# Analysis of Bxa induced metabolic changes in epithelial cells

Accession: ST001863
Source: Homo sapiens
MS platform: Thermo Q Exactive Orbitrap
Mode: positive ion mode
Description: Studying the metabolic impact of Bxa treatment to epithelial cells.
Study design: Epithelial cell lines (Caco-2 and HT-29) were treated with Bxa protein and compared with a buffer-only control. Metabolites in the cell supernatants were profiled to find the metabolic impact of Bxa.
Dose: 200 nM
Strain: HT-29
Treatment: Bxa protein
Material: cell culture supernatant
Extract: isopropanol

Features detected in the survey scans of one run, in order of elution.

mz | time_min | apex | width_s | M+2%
327.207 | 6.24 | 5.1e4 | 3 | -
659.482 | 6.24 | 3.5e4 | 4 | -
447.055 | 6.24 | 2.7e4 | 13 | -
471.796 | 6.24 | 1.9e4 | 3 | -
398.994 | 6.24 | 2.6e4 | 7 | -
187.999 | 6.24 | 2.2e4 | 7 | -
375.099 | 6.25 | 2.0e5 | 20 | -
353.937 | 6.25 | 1.6e5 | 7 | 39
141.959 | 6.26 | 1.3e5 | 2 | -
236.939 | 6.26 | 1.0e5 | 2 | -
126.066 | 6.26 | 9.2e4 | 3 | -
182.985 | 6.26 | 4.6e4 | 2 | -
158.961 | 6.26 | 3.6e4 | 1 | -
113.964 | 6.26 | 3.3e4 | 1 | -
184.986 | 6.26 | 2.9e4 | 2 | -
242.114 | 6.26 | 2.7e4 | 3 | -
433.020 | 6.26 | 2.3e4 | 2 | -
139.988 | 6.26 | 2.1e4 | 2 | -
158.027 | 6.27 | 8.0e4 | 18 | -
249.135 | 6.27 | 3.8e4 | 3 | -
296.186 | 6.27 | 2.2e4 | 14 | -
331.109 | 6.27 | 9.0e4 | 10 | -
365.095 | 6.28 | 5.7e4 | 7 | -
365.093 | 6.29 | 6.5e4 | 14 | -
265.082 | 6.29 | 5.7e4 | 4 | -
365.116 | 6.29 | 4.4e4 | 5 | -
221.092 | 6.30 | 1.1e5 | 4 | -
259.202 | 6.30 | 4.5e4 | 3 | -
330.166 | 6.30 | 3.0e4 | 6 | -
204.065 | 6.30 | 2.6e4 | 4 | -
365.119 | 6.30 | 7.0e4 | 11 | -
353.130 | 6.30 | 1.9e4 | 8 | -
122.096 | 6.31 | 1.5e5 | 2 | -
144.175 | 6.31 | 2.5e4 | 4 | -
645.466 | 6.31 | 2.0e4 | 3 | -
203.081 | 6.31 | 9.9e4 | 39 | -
765.181 | 6.31 | 4.3e4 | 13 | -
739.197 | 6.31 | 2.5e4 | 14 | -
158.027 | 6.32 | 7.7e4 | 2 | -
203.053 | 6.33 | 1.7e5 | 5 | -
265.130 | 6.33 | 1.7e5 | 4 | -
205.068 | 6.33 | 5.9e4 | 6 | -
275.009 | 6.33 | 3.7e4 | 7 | -
681.495 | 6.34 | 4.4e4 | 4 | -
355.202 | 6.34 | 2.9e4 | 3 | -
444.223 | 6.34 | 2.5e4 | 3 | -
376.102 | 6.34 | 3.3e4 | 19 | -
421.233 | 6.34 | 2.0e4 | 11 | -
266.173 | 6.34 | 1.9e4 | 12 | -
281.096 | 6.35 | 3.1e4 | 19 | -
245.075 | 6.35 | 2.9e4 | 3 | -
250.178 | 6.36 | 4.2e4 | 18 | -
203.081 | 6.37 | 1.1e5 | 2 | -
154.086 | 6.37 | 2.6e4 | 7 | -
102.128 | 6.37 | 9.5e4 | 13 | -
423.064 | 6.38 | 8.9e4 | 17 | -
284.165 | 6.38 | 4.0e4 | 3 | -
188.164 | 6.39 | 2.0e4 | 4 | -
476.307 | 6.39 | 8.5e4 | 5 | -
177.102 | 6.39 | 7.6e4 | 3 | -
163.133 | 6.41 | 1.1e5 | 19 | -
433.093 | 6.42 | 6.6e4 | 17 | -
397.081 | 6.42 | 4.0e4 | 15 | -
425.061 | 6.42 | 2.9e4 | 17 | -
512.416 | 6.42 | 2.0e4 | 24 | -
152.071 | 6.42 | 6.8e4 | 3 | -
371.316 | 6.42 | 5.1e4 | 28 | -
667.479 | 6.42 | 2.3e4 | 4 | -
102.128 | 6.43 | 1.0e5 | 3 | -
83.060 | 6.43 | 4.1e4 | 15 | -
138.091 | 6.43 | 4.4e4 | 5 | -
444.223 | 6.43 | 2.8e4 | 4 | -
269.035 | 6.43 | 2.0e4 | 13 | -
526.432 | 6.44 | 3.6e4 | 22 | -
468.390 | 6.44 | 2.2e4 | 19 | -
118.086 | 6.45 | 5.4e4 | 26 | -
482.406 | 6.45 | 4.1e4 | 25 | -
703.508 | 6.45 | 3.8e4 | 6 | -
130.086 | 6.45 | 2.6e4 | 20 | -
123.100 | 6.45 | 2.4e4 | 15 | -
385.379 | 6.45 | 4.5e4 | 3 | -
438.379 | 6.45 | 3.5e4 | 24 | -
214.144 | 6.45 | 2.1e4 | 18 | -
102.128 | 6.46 | 1.2e5 | 1 | -
296.046 | 6.46 | 1.0e5 | 14 | -
250.988 | 6.46 | 3.8e4 | 22 | -
223.988 | 6.46 | 2.0e4 | 24 | -
614.484 | 6.46 | 1.9e4 | 20 | -
523.855 | 6.46 | 3.5e4 | 17 | -
500.839 | 6.46 | 2.5e4 | 17 | -
303.884 | 6.46 | 2.3e4 | 1 | -
313.882 | 6.46 | 2.0e4 | 11 | -
125.986 | 6.47 | 2.5e4 | 20 | -
165.113 | 6.47 | 5.7e4 | 19 | -
239.149 | 6.47 | 1.9e4 | 24 | -
203.081 | 6.48 | 1.2e5 | 19 | -
158.027 | 6.48 | 8.8e4 | 15 | -
172.133 | 6.48 | 4.8e4 | 15 | -
419.063 | 6.49 | 2.1e4 | 12 | -
199.108 | 6.49 | 3.1e4 | 20 | -
504.296 | 6.49 | 3.0e4 | 3 | -
229.155 | 6.49 | 2.4e4 | 18 | -
185.115 | 6.49 | 1.9e4 | 14 | -
163.133 | 6.50 | 1.1e5 | 8 | -
146.081 | 6.50 | 2.1e4 | 24 | -
102.128 | 6.51 | 1.3e5 | 9 | -
231.116 | 6.51 | 2.2e4 | 20 | -
170.076 | 6.51 | 2.0e4 | 2 | -
171.149 | 6.52 | 7.8e4 | 17 | -
156.138 | 6.52 | 5.2e4 | 5 | -
570.458 | 6.52 | 2.6e4 | 24 | -
689.492 | 6.52 | 1.8e4 | 5 | -
348.138 | 6.53 | 6.7e4 | 3 | -
128.107 | 6.53 | 2.9e4 | 40 | -
74.096 | 6.53 | 1.4e5 | 19 | -
170.077 | 6.53 | 4.1e4 | 3 | -
157.097 | 6.54 | 4.8e4 | 11 | -
725.521 | 6.54 | 2.3e4 | 4 | -
286.176 | 6.54 | 1.9e4 | 7 | -
790.575 | 6.58 | 6.8e4 | 3 | -
289.047 | 6.59 | 1.2e5 | 4 | 39
792.590 | 6.59 | 5.4e4 | 4 | -
170.077 | 6.60 | 3.7e4 | 8 | -
283.140 | 6.60 | 2.8e4 | 4 | -
115.063 | 6.61 | 1.8e5 | 4 | -
228.122 | 6.61 | 6.5e4 | 3 | -
766.575 | 6.61 | 4.3e4 | 3 | -
159.092 | 6.61 | 5.6e4 | 1 | -
90.066 | 6.61 | 2.1e4 | 3 | -
86.071 | 6.61 | 1.9e4 | 4 | -
520.333 | 6.62 | 3.1e4 | 8 | -
297.102 | 6.62 | 2.2e4 | 3 | -
796.585 | 6.62 | 3.5e4 | 4 | -
158.084 | 6.63 | 2.1e4 | 2 | -
478.165 | 6.63 | 4.5e4 | 4 | -
250.064 | 6.63 | 3.0e4 | 4 | -
547.214 | 6.64 | 3.4e4 | 5 | -
146.060 | 6.65 | 1.9e5 | 3 | -
157.076 | 6.65 | 1.0e5 | 4 | -
409.187 | 6.65 | 8.0e4 | 3 | -
144.081 | 6.65 | 5.4e4 | 3 | -
132.081 | 6.65 | 4.1e4 | 3 | -
431.169 | 6.65 | 3.9e4 | 2 | -
243.053 | 6.65 | 2.7e4 | 2 | -
130.065 | 6.65 | 2.4e4 | 4 | -
679.223 | 6.65 | 2.1e4 | 3 | -
160.076 | 6.65 | 2.1e4 | 3 | -
770.606 | 6.65 | 1.9e4 | 3 | -
159.092 | 6.65 | 1.8e5 | 3 | -
206.094 | 6.65 | 4.4e4 | 3 | -
170.061 | 6.65 | 2.9e4 | 3 | -
794.606 | 6.65 | 2.6e4 | 9 | -
158.060 | 6.65 | 2.6e4 | 3 | -
158.084 | 6.65 | 2.3e4 | 4 | -
124.087 | 6.66 | 1.4e5 | 2 | -
221.092 | 6.66 | 5.4e4 | 3 | -
701.205 | 6.66 | 2.8e4 | 3 | -
768.591 | 6.66 | 2.6e4 | 4 | -
145.076 | 6.66 | 2.4e4 | 5 | -
780.553 | 6.66 | 1.9e4 | 7 | -
218.092 | 6.66 | 1.9e4 | 3 | -
591.178 | 6.66 | 5.6e4 | 4 | -
475.133 | 6.66 | 5.1e4 | 4 | -
798.601 | 6.67 | 3.6e4 | 3 | -
146.092 | 6.67 | 1.7e5 | 3 | -
744.591 | 6.67 | 1.4e5 | 3 | -
102.128 | 6.67 | 1.0e5 | 4 | -
140.143 | 6.68 | 2.0e4 | 4 | -
87.624 | 6.69 | 5.0e4 | 3 | -
87.625 | 6.69 | 3.1e4 | 3 | -
87.735 | 6.69 | 2.2e4 | 3 | -
87.400 | 6.69 | 2.1e4 | 3 | -
317.049 | 6.69 | 1.8e4 | 5 | -
197.128 | 6.69 | 2.1e4 | 4 | -
772.622 | 6.69 | 2.1e4 | 5 | -
134.060 | 6.70 | 6.8e4 | 12 | -
171.078 | 6.70 | 2.4e4 | 11 | -
772.585 | 6.70 | 6.2e4 | 3 | -
250.178 | 6.70 | 2.4e4 | 11 | -
325.053 | 6.70 | 1.9e4 | 8 | -
716.559 | 6.71 | 2.0e4 | 4 | -
284.149 | 6.71 | 1.9e4 | 5 | -
146.980 | 6.71 | 5.1e4 | 10 | -
209.092 | 6.71 | 4.6e4 | 4 | -
172.085 | 6.71 | 4.4e4 | 18 | -
84.509 | 6.72 | 8.3e4 | 3 | -
84.510 | 6.72 | 5.4e4 | 3 | -
84.621 | 6.72 | 4.1e4 | 3 | -
84.622 | 6.72 | 2.6e4 | 3 | -
718.575 | 6.73 | 6.6e4 | 6 | -
170.085 | 6.73 | 5.1e4 | 7 | -
250.988 | 6.73 | 2.2e4 | 9 | -
153.074 | 6.73 | 4.6e4 | 18 | -
423.065 | 6.74 | 2.3e4 | 8 | -
746.606 | 6.74 | 1.8e5 | 3 | 11
746.570 | 6.74 | 1.4e5 | 3 | -
763.604 | 6.74 | 8.3e4 | 3 | 8
433.093 | 6.74 | 3.4e4 | 7 | -
170.087 | 6.74 | 2.7e4 | 4 | -
296.046 | 6.75 | 9.0e4 | 8 | -
134.060 | 6.75 | 6.9e4 | 6 | -
170.077 | 6.75 | 5.0e4 | 4 | -
303.071 | 6.75 | 4.3e4 | 9 | -
144.982 | 6.76 | 1.2e5 | 8 | -
203.081 | 6.76 | 1.2e5 | 4 | -
117.066 | 6.76 | 8.7e4 | 4 | -
170.077 | 6.76 | 4.2e4 | 6 | -
748.585 | 6.76 | 5.1e4 | 3 | 16
163.133 | 6.77 | 1.0e5 | 18 | -
165.113 | 6.77 | 3.4e4 | 6 | -
203.081 | 6.77 | 1.1e5 | 3 | -
171.185 | 6.77 | 5.8e4 | 7 | -
102.128 | 6.78 | 1.4e5 | 7 | -
101.071 | 6.78 | 5.4e4 | 9 | -
226.952 | 6.78 | 5.5e4 | 4 | -
100.112 | 6.78 | 3.7e4 | 8 | -
424.868 | 6.78 | 2.0e4 | 5 | -
324.077 | 6.78 | 2.0e4 | 6 | -
720.591 | 6.80 | 6.1e4 | 4 | 13
167.154 | 6.80 | 2.3e4 | 8 | -
720.554 | 6.80 | 4.3e4 | 3 | 11
301.285 | 6.80 | 2.5e4 | 3 | -
188.071 | 6.81 | 8.2e4 | 2 | -
346.025 | 6.81 | 7.5e4 | 2 | -
131.049 | 6.81 | 5.2e4 | 1 | -
278.038 | 6.81 | 4.7e4 | 7 | -
564.359 | 6.81 | 2.2e4 | 6 | -
706.538 | 6.82 | 6.9e4 | 3 | 11
552.167 | 6.82 | 3.6e4 | 6 | -
756.552 | 6.82 | 2.6e4 | 6 | -
406.132 | 6.82 | 2.4e4 | 2 | -
534.192 | 6.82 | 4.8e4 | 5 | -
128.131 | 6.83 | 1.5e5 | 1 | -
556.173 | 6.83 | 3.4e4 | 5 | -
146.117 | 6.84 | 2.2e4 | 3 | -
391.095 | 6.84 | 2.1e4 | 6 | -
677.703 | 6.84 | 3.4e4 | 3 | -
91.054 | 6.85 | 3.4e4 | 4 | -
642.131 | 6.85 | 2.3e4 | 4 | -
508.203 | 6.85 | 2.1e4 | 4 | -
118.065 | 6.85 | 2.0e5 | 4 | 5
771.233 | 6.85 | 8.7e4 | 3 | 8
107.049 | 6.85 | 7.7e4 | 4 | -
167.085 | 6.85 | 3.6e4 | 3 | -
578.155 | 6.85 | 3.5e4 | 5 | -
227.079 | 6.85 | 2.2e4 | 4 | -
353.147 | 6.85 | 2.2e4 | 2 | -
165.423 | 6.85 | 2.0e4 | 2 | -
166.753 | 6.85 | 1.9e4 | 3 | -
465.099 | 6.86 | 1.6e5 | 5 | -
229.097 | 6.86 | 1.3e5 | 3 | -
562.190 | 6.86 | 6.0e4 | 3 | -
592.223 | 6.86 | 5.4e4 | 3 | -
692.559 | 6.86 | 2.3e4 | 3 | -
381.080 | 6.86 | 2.0e4 | 4 | -
173.453 | 6.86 | 1.9e4 | 3 | -
571.138 | 6.86 | 1.9e4 | 4 | -
127.125 | 6.86 | 1.4e5 | 3 | -
652.160 | 6.86 | 3.3e4 | 5 | -
776.580 | 6.86 | 3.0e4 | 3 | 14
196.118 | 6.86 | 2.3e4 | 3 | -
109.092 | 6.86 | 2.3e4 | 3 | -
779.283 | 6.86 | 2.2e4 | 3 | -
369.113 | 6.86 | 2.1e4 | 5 | -
198.974 | 6.86 | 1.9e4 | 3 | -
218.100 | 6.87 | 9.3e4 | 4 | -
405.162 | 6.87 | 8.5e4 | 4 | -
473.149 | 6.88 | 2.6e4 | 3 | -
167.084 | 6.88 | 4.0e4 | 6 | -
124.087 | 6.90 | 9.2e4 | 5 | -
114.066 | 6.90 | 8.7e4 | 3 | -
481.094 | 6.90 | 5.7e4 | 2 | -
296.046 | 6.90 | 2.9e4 | 2 | -
413.106 | 6.91 | 1.1e5 | 2 | -
314.181 | 6.91 | 2.0e4 | 4 | -
119.049 | 6.91 | 6.5e4 | 1 | -
136.048 | 6.91 | 3.9e4 | 4 | -
616.162 | 6.91 | 2.7e4 | 2 | -
171.078 | 6.91 | 2.3e4 | 5 | -
130.097 | 6.92 | 1.5e5 | 4 | -
134.060 | 6.92 | 5.7e4 | 5 | -
481.176 | 6.92 | 3.6e4 | 3 | -
101.071 | 6.92 | 3.4e4 | 6 | -
250.165 | 6.92 | 3.0e4 | 5 | -
112.087 | 6.92 | 2.7e4 | 4 | -
319.137 | 6.92 | 2.3e4 | 5 | -
74.096 | 6.92 | 1.5e5 | 2 | -
166.058 | 6.92 | 1.2e5 | 2 | -
172.085 | 6.92 | 3.3e4 | 5 | -
317.325 | 6.93 | 3.1e4 | 11 | -
318.191 | 6.94 | 4.5e4 | 4 | -
406.132 | 6.94 | 3.3e4 | 4 | -
119.049 | 6.94 | 2.0e5 | 2 | -
632.157 | 6.94 | 1.9e5 | 4 | 7
91.054 | 6.94 | 5.0e4 | 4 | -
381.080 | 6.94 | 1.8e4 | 3 | -
610.175 | 6.95 | 7.3e4 | 4 | 8
95.049 | 6.95 | 3.7e4 | 4 | -
183.078 | 6.95 | 2.7e4 | 4 | -
568.162 | 6.95 | 3.3e4 | 5 | -
385.137 | 6.95 | 2.6e4 | 3 | -
146.165 | 6.96 | 1.8e4 | 9 | -
690.116 | 6.97 | 1.9e4 | 6 | 36
267.145 | 6.98 | 1.9e5 | 4 | -
365.278 | 6.98 | 2.0e4 | 6 | -
497.089 | 6.98 | 1.5e5 | 6 | 4
199.004 | 6.98 | 8.9e4 | 2 | -
700.145 | 6.98 | 2.0e4 | 3 | -
124.087 | 6.99 | 1.5e5 | 2 | -
294.033 | 6.99 | 8.0e4 | 4 | -
413.106 | 6.99 | 3.3e4 | 3 | -
526.432 | 6.99 | 2.7e4 | 12 | -
565.076 | 6.99 | 2.3e4 | 3 | -
362.020 | 7.00 | 1.1e5 | 4 | -
167.154 | 7.00 | 2.9e4 | 10 | -
481.094 | 7.00 | 2.5e4 | 4 | -
228.069 | 7.00 | 2.1e4 | 8 | -
102.128 | 7.01 | 1.6e5 | 5 | -
150.128 | 7.01 | 6.9e4 | 1 | -
614.484 | 7.01 | 1.9e4 | 8 | -
203.081 | 7.01 | 1.4e5 | 8 | -
199.004 | 7.01 | 1.3e5 | 2 | 45
132.102 | 7.01 | 1.0e5 | 4 | -
430.008 | 7.01 | 2.3e4 | 4 | -
92.037 | 7.01 | 1.8e4 | 8 | -
163.133 | 7.02 | 9.7e4 | 20 | -
171.185 | 7.02 | 4.1e4 | 11 | -
173.201 | 7.02 | 2.1e4 | 6 | -
171.993 | 7.02 | 1.0e5 | 5 | 43
202.078 | 7.02 | 3.7e4 | 29 | -
128.107 | 7.02 | 2.5e4 | 11 | -
231.116 | 7.02 | 2.1e4 | 12 | -
146.081 | 7.02 | 2.0e4 | 20 | -
150.128 | 7.03 | 1.6e5 | 1 | -
199.004 | 7.03 | 1.1e5 | 2 | 52
158.964 | 7.03 | 3.3e4 | 3 | -
391.285 | 7.03 | 2.9e4 | 12 | -
128.071 | 7.03 | 2.8e4 | 13 | -
346.025 | 7.03 | 2.5e4 | 5 | -
570.458 | 7.03 | 1.9e4 | 12 | -
74.096 | 7.03 | 1.6e5 | 8 | -
226.952 | 7.03 | 1.2e5 | 4 | -
176.066 | 7.03 | 5.5e4 | 1 | -
608.386 | 7.03 | 3.2e4 | 4 | -
83.060 | 7.04 | 7.5e4 | 8 | -
262.180 | 7.04 | 3.8e4 | 11 | -
319.026 | 7.04 | 2.2e4 | 3 | -
170.086 | 7.05 | 3.0e4 | 1 | -
134.060 | 7.05 | 4.1e4 | 3 | -
170.077 | 7.05 | 3.9e4 | 3 | -
146.980 | 7.05 | 3.0e4 | 12 | -
296.046 | 7.05 | 2.7e4 | 2 | -
250.178 | 7.05 | 2.7e4 | 3 | -
197.103 | 7.05 | 2.1e4 | 3 | -
111.055 | 7.05 | 1.8e4 | 3 | -
210.050 | 7.06 | 6.9e4 | 6 | -
380.028 | 7.06 | 2.4e4 | 3 | -
447.110 | 7.06 | 2.1e4 | 3 | -
533.105 | 7.06 | 3.4e4 | 2 | -
379.122 | 7.06 | 2.9e4 | 5 | -
476.092 | 7.06 | 2.3e4 | 3 | -
363.127 | 7.06 | 1.9e4 | 5 | -
454.111 | 7.07 | 9.5e4 | 4 | 7
465.118 | 7.07 | 7.1e4 | 5 | -
618.194 | 7.07 | 2.9e4 | 5 | -
330.146 | 7.07 | 2.1e4 | 5 | -
367.121 | 7.08 | 4.3e4 | 3 | -
550.207 | 7.08 | 4.2e4 | 5 | -
203.053 | 7.09 | 2.4e4 | 6 | -
329.143 | 7.10 | 1.7e5 | 5 | -
469.185 | 7.10 | 2.0e4 | 4 | -
397.130 | 7.11 | 6.3e4 | 5 | -
366.109 | 7.11 | 5.1e4 | 5 | -
177.069 | 7.11 | 4.6e4 | 6 | -
205.068 | 7.11 | 2.3e4 | 4 | -
482.219 | 7.11 | 2.3e4 | 3 | -
154.084 | 7.11 | 2.1e4 | 3 | -
799.669 | 7.12 | 1.0e5 | 5 | -
133.031 | 7.12 | 8.8e4 | 1 | -
244.053 | 7.12 | 7.8e4 | 6 | -
104.053 | 7.12 | 2.0e4 | 1 | -
74.096 | 7.13 | 8.8e4 | 2 | -
797.653 | 7.13 | 2.1e4 | 4 | -
192.159 | 7.13 | 4.1e4 | 4 | -
783.637 | 7.13 | 2.9e4 | 4 | -
568.163 | 7.14 | 2.4e4 | 2 | -
302.196 | 7.14 | 2.2e4 | 3 | -
196.170 | 7.14 | 1.7e5 | 13 | -
165.113 | 7.14 | 2.1e4 | 6 | -
773.654 | 7.15 | 4.5e4 | 4 | 13
134.060 | 7.15 | 2.0e4 | 5 | -
134.035 | 7.15 | 9.6e4 | 2 | -
74.096 | 7.17 | 1.3e5 | 4 | -
329.997 | 7.17 | 1.8e5 | 5 | 4
759.638 | 7.17 | 1.0e5 | 4 | -
102.055 | 7.17 | 6.9e4 | 3 | -
604.076 | 7.17 | 6.4e4 | 3 | 13
536.089 | 7.17 | 5.2e4 | 3 | 12
501.031 | 7.17 | 4.5e4 | 4 | -
757.622 | 7.17 | 3.9e4 | 4 | -
